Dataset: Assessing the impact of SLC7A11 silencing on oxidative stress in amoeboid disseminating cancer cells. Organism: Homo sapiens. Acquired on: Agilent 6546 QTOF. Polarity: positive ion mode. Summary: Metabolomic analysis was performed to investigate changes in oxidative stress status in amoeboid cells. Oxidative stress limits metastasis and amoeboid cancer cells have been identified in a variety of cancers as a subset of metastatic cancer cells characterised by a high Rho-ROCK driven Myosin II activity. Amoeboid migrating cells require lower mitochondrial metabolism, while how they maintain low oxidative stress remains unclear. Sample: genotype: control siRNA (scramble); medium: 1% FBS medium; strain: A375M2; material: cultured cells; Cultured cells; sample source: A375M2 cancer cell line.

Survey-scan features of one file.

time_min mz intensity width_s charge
3.75 123.067 7.1e3 11 -
3.75 384.857 6.7e3 14 -
3.77 224.906 1.1e4 35 -
3.77 462.843 1.0e4 35 -
3.78 106.065 1.2e4 13 -
3.78 120.953 5.2e3 15 -
3.78 370.920 4.8e3 12 -
3.80 258.121 7.9e3 10 -
3.82 418.878 1.1e4 104 -
3.82 420.901 4.9e3 13 -
3.83 203.052 7.2e3 20 -
3.83 334.876 6.9e3 24 -
3.83 241.079 4.9e3 9 -
3.85 446.082 4.4e3 11 -
3.87 130.049 1.5e4 6 -
3.87 440.861 1.2e4 38 -
3.87 331.996 7.3e3 18 -
3.87 356.857 6.6e3 21 -
3.87 424.100 5.5e3 8 -
3.88 922.006 1.9e4 29 -
3.88 264.898 1.7e4 33 -
3.88 162.050 8.1e3 13 -
3.88 138.066 5.9e3 9 -
3.88 375.959 5.8e3 8 -
3.88 166.062 5.6e3 14 -
3.90 124.999 1.6e4 14 -
3.90 221.018 6.8e3 22 -
3.90 312.894 6.5e3 31 -
3.90 353.978 5.1e3 15 -
3.97 203.222 7.3e3 26 -
3.97 420.856 5.6e3 32 -
3.98 304.886 5.1e3 15 -
4.00 129.138 1.6e4 23 -
4.02 118.927 4.5e3 32 -
4.05 456.826 1.3e4 29 -
4.05 218.889 1.1e4 29 -
4.05 278.906 4.4e3 27 -
4.07 632.789 6.6e3 25 -
4.07 923.009 5.2e3 29 -
4.07 959.962 4.7e3 17 -
